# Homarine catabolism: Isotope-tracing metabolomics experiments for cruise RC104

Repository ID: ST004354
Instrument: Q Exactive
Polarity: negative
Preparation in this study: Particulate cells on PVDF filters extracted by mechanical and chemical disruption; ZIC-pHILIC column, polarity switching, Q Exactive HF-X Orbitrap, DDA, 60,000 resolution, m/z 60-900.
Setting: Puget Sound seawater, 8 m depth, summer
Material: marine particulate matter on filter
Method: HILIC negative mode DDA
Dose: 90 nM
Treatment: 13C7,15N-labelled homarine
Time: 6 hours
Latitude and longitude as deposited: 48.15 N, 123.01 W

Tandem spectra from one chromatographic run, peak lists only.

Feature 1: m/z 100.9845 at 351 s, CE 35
- tall, 25-100%: 56.995; 58.029; 60.992; 78.106

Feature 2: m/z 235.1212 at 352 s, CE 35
- tall, 25-100%: 177.091; 235.121
- medium, 5-25%: 218.095; 220.098
- short, 0-5%: 61.987; 81.877; 134.036; 149.096; 190.100; 203.071; 207.139; 216.103; 217.087; 217.111; 220.147

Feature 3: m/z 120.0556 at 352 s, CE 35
- tall, 25-100%: 120.056
- medium, 5-25%: 61.987; 74.795
- short, 0-5%: 51.002; 57.716; 58.331; 71.597; 74.797; 78.132; 81.760; 114.733

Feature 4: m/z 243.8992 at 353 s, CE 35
- tall, 25-100%: 61.987; 197.906; 243.899

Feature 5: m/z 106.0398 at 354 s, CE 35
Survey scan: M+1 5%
- tall, 25-100%: 106.040
- medium, 5-25%: 64.018; 65.013
- short, 0-5%: 59.995; 79.029

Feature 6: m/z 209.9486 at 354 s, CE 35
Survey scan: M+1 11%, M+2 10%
- tall, 25-100%: 61.987; 209.949
- medium, 5-25%: 141.001; 156.012

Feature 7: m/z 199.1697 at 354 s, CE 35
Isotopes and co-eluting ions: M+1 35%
- tall, 25-100%: 199.170
- medium, 5-25%: 61.987
- short, 0-5%: 59.050; 67.916; 82.091; 96.878; 187.072

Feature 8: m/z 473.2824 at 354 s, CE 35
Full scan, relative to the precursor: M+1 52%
- tall, 25-100%: 473.283
- medium, 5-25%: 205.159; 457.253
- short, 0-5%: 61.987; 77.032; 82.004; 106.058; 217.270; 226.933; 227.012; 231.978; 250.110; 287.014

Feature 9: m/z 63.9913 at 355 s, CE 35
- tall, 25-100%: 63.991
- short, 0-5%: 63.961

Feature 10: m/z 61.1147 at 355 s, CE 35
- tall, 25-100%: 60.992

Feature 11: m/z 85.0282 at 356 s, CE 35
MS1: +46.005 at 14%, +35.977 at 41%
- tall, 25-100%: 85.028
- medium, 5-25%: 68.017; 77.022

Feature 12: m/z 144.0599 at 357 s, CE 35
- tall, 25-100%: 72.097; 99.067; 99.925; 118.040

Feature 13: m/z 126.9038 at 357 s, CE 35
- tall, 25-100%: 126.904

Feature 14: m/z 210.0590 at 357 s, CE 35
- tall, 25-100%: 61.987
- medium, 5-25%: 141.001; 156.012; 210.059

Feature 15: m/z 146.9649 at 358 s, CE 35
- tall, 25-100%: 61.987

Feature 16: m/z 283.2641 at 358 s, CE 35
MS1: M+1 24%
- tall, 25-100%: 283.264

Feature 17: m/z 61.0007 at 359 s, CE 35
- tall, 25-100%: 60.992

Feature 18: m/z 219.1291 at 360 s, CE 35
- tall, 25-100%: 62.029; 70.895; 72.032; 83.049; 137.050; 145.050; 156.005; 172.191; 210.873; 213.221

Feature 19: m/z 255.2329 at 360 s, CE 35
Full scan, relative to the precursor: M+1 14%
- tall, 25-100%: 255.233

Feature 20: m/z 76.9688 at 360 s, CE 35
- tall, 25-100%: 76.969
- short, 0-5%: 59.966; 59.984

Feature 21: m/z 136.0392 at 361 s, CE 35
- tall, 25-100%: 51.054; 59.889; 61.987; 63.961; 65.013; 78.958; 80.935; 89.924; 95.877; 96.032; 108.930; 136.039

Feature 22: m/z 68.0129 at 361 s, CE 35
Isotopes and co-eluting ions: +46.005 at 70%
- tall, 25-100%: 50.002; 68.013
- short, 0-5%: 52.431; 58.684; 65.997

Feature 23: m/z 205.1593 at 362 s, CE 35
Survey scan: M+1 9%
- tall, 25-100%: 205.159
- short, 0-5%: 56.995; 61.987; 166.054; 189.127

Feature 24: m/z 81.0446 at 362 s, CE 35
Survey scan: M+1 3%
- tall, 25-100%: 81.045
- medium, 5-25%: 64.018; 65.013

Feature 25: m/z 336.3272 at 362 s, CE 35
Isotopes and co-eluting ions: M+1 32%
- tall, 25-100%: 336.328
- medium, 5-25%: 58.029
- short, 0-5%: 68.901; 75.024; 79.101; 110.024; 113.923; 115.839; 197.199; 227.009; 274.882; 313.683; 317.892; 318.888

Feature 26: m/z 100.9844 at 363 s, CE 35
- tall, 25-100%: 56.995; 57.033; 58.029; 60.992; 61.987; 66.979

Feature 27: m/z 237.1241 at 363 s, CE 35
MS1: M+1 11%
- tall, 25-100%: 237.124
- medium, 5-25%: 193.134
- short, 0-5%: 61.987; 78.109; 81.061; 81.064; 102.970; 108.052; 119.842; 150.128; 210.078

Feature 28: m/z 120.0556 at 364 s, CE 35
- tall, 25-100%: 120.056
- medium, 5-25%: 61.987
- short, 0-5%: 63.945; 76.923; 79.029

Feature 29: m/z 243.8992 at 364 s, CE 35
- tall, 25-100%: 61.987; 243.899
- medium, 5-25%: 197.906

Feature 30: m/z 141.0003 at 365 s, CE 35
- tall, 25-100%: 63.961; 74.993; 141.001
- medium, 5-25%: 70.008; 92.906

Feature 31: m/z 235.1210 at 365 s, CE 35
- tall, 25-100%: 177.091; 235.121
- medium, 5-25%: 218.095; 220.098
- short, 0-5%: 61.987; 190.099; 203.071; 207.139; 216.103; 217.087; 217.110; 220.121; 220.134; 220.147

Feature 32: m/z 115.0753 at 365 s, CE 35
- tall, 25-100%: 115.075
- medium, 5-25%: 59.013; 71.013; 71.049; 73.039; 89.013
- short, 0-5%: 69.013; 94.103

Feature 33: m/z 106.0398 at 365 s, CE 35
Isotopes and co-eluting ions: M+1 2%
- tall, 25-100%: 106.040
- medium, 5-25%: 64.018; 65.013
- short, 0-5%: 59.995; 79.029

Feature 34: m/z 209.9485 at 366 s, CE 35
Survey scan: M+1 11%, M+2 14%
- tall, 25-100%: 61.987; 209.949
- medium, 5-25%: 141.001; 156.012
- short, 0-5%: 63.961; 64.969

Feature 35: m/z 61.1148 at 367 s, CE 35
- tall, 25-100%: 60.992

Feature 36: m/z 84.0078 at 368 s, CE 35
- tall, 25-100%: 51.111; 57.033; 58.494; 59.153; 63.538

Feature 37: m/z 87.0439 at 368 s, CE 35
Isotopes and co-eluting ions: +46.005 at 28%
- tall, 25-100%: 87.044
- short, 0-5%: 52.202; 53.294; 54.712; 60.120; 64.472; 64.636; 65.855; 74.732; 78.003

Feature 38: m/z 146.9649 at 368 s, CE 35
- tall, 25-100%: 61.987

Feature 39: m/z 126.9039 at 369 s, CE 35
- tall, 25-100%: 126.904

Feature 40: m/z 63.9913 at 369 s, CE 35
- tall, 25-100%: 63.991
- short, 0-5%: 63.961

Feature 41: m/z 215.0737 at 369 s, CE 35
- tall, 25-100%: 215.074
- medium, 5-25%: 65.957; 66.965; 144.000; 144.008; 147.100; 149.116
- short, 0-5%: 64.969; 92.049; 93.053; 114.935; 122.893; 126.904; 138.039; 139.042; 142.996; 158.007; 159.011; 171.019; 172.003; 176.033; 186.897

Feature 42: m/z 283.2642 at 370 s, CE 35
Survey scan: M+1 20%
- tall, 25-100%: 283.265

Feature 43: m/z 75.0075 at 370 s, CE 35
- tall, 25-100%: 75.008
- medium, 5-25%: 59.966
- short, 0-5%: 50.727; 53.629; 57.308; 58.542; 59.390; 59.608; 63.101; 66.100; 68.650; 72.992

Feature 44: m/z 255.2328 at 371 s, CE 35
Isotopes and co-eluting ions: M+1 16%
- tall, 25-100%: 255.233

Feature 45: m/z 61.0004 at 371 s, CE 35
- tall, 25-100%: 60.992

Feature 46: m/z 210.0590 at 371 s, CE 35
- tall, 25-100%: 61.987; 210.059
- medium, 5-25%: 141.001; 156.012
- short, 0-5%: 63.961; 64.969; 92.049

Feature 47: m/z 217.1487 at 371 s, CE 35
- tall, 25-100%: 61.987; 74.902; 113.869; 124.890; 126.904; 145.012; 159.855; 173.092; 175.880; 188.063; 188.894; 210.806

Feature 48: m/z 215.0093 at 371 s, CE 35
- tall, 25-100%: 66.965; 215.010
- medium, 5-25%: 65.957; 93.053; 142.996; 144.000; 144.008; 147.100; 149.116
- short, 0-5%: 65.965; 92.049; 122.893; 126.904; 136.023; 138.039; 139.042; 158.008; 159.011; 171.020; 172.004; 176.032; 186.897

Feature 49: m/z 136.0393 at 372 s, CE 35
- tall, 25-100%: 65.013; 72.095; 91.872; 92.049; 116.113; 118.040; 123.958; 136.039

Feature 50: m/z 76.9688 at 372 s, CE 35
- tall, 25-100%: 76.969
- short, 0-5%: 59.966; 59.984

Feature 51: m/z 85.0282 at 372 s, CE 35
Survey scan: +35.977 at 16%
- tall, 25-100%: 85.028
- medium, 5-25%: 56.990

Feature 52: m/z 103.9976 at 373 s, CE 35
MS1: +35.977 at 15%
- tall, 25-100%: 56.988; 59.073; 60.008

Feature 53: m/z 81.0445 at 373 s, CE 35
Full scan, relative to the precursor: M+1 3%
- tall, 25-100%: 81.045
- medium, 5-25%: 65.013
- short, 0-5%: 64.018

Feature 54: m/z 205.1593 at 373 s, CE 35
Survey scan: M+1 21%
- tall, 25-100%: 205.159
- short, 0-5%: 56.995; 61.987; 166.054; 189.128

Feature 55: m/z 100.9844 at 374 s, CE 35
- tall, 25-100%: 56.995; 58.029; 61.987
- medium, 5-25%: 55.996; 70.099; 78.019; 84.950

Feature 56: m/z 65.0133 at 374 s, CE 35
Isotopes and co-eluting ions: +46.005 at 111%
- tall, 25-100%: 65.013
- short, 0-5%: 57.014; 59.921

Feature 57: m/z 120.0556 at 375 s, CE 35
- tall, 25-100%: 120.056
- medium, 5-25%: 61.987
- short, 0-5%: 65.997; 103.121; 103.919

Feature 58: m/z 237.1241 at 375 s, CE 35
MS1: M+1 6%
- tall, 25-100%: 237.124
- medium, 5-25%: 193.134
- short, 0-5%: 61.987; 150.128; 159.019; 179.098; 202.940; 206.123; 210.078; 215.753

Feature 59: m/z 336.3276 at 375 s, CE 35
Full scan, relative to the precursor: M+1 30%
- tall, 25-100%: 336.328
- short, 0-5%: 58.029; 61.987; 115.152; 221.945; 274.881; 317.891

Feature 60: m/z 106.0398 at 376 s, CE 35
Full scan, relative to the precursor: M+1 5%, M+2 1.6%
- tall, 25-100%: 106.040
- medium, 5-25%: 64.018; 65.013
- short, 0-5%: 59.995

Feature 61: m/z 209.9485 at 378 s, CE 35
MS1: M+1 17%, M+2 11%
- tall, 25-100%: 61.987; 141.001; 156.012; 209.949
- medium, 5-25%: 63.961; 64.969
- short, 0-5%: 92.049; 103.919; 183.067

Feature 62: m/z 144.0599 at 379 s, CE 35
- tall, 25-100%: 99.925; 118.040
- medium, 5-25%: 61.931; 79.105

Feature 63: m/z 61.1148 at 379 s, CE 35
- tall, 25-100%: 60.992
